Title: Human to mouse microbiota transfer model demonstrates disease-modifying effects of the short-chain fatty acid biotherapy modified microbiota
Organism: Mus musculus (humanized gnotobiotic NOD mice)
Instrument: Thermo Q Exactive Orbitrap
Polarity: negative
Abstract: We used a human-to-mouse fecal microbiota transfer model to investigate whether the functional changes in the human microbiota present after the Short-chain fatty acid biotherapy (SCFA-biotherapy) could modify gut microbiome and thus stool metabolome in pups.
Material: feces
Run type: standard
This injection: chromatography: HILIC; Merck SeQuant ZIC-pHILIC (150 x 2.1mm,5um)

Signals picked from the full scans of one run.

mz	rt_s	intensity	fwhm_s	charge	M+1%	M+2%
474.9058	609	2.6e5	14	1	10	-
135.0312	610	5.7e6	16	1	6	-
157.0131	610	1.2e6	16	-	-	-
302.9700	610	3.5e5	17	1	8	-
408.9340	610	2.3e5	17	1	10	-
262.9774	611	2.4e5	15	1	8	-
322.1143	618	1.4e6	17	1	15	3
116.0353	618	7.8e5	15	-	-	-
89.0243	626	2.4e5	6	-	-	-
91.0400	627	9.9e5	15	1	4	-
128.0353	630	2.6e6	15	1	5	-
152.0022	630	4.0e5	15	-	-	-
90.9713	630	3.9e5	66	-	-	-
130.0873	631	3.0e6	16	1	7	-
237.0914	636	1.8e6	17	-	-	-
173.0930	641	3.6e6	24	1	8	-
106.0410	644	2.4e5	4	-	-	-
217.0101	645	4.9e5	13	1	6	-
111.0199	645	7.6e6	15	1	5	1
155.0098	646	2.4e7	15	1	6	1
176.9917	646	3.3e5	15	1	6	-
239.9873	646	2.8e5	15	-	-	-
268.0772	647	5.6e5	17	1	17	-
267.0734	650	5.2e6	16	-	-	-
289.0555	650	2.5e5	18	1	14	-
135.0311	651	9.5e5	17	-	-	-
351.0557	651	2.5e5	16	-	-	-
259.0757	659	7.6e6	16	1	11	4
281.0577	659	1.3e6	17	1	13	5
387.0219	662	2.6e5	17	1	14	-
137.0244	665	4.0e5	17	1	12	82
138.0196	666	4.5e6	15	1	7	1
94.0297	666	2.5e5	13	-	-	-
114.0196	668	4.2e6	14	1	5	1
136.0403	674	6.2e6	15	1	7	-
166.0543	676	2.0e6	341	-	-	-
440.8600	677	5.8e5	246	-	-	-
187.0975	678	6.0e5	17	1	11	-
171.0662	682	3.4e5	16	1	10	-
311.0537	690	3.6e5	36	-	-	-
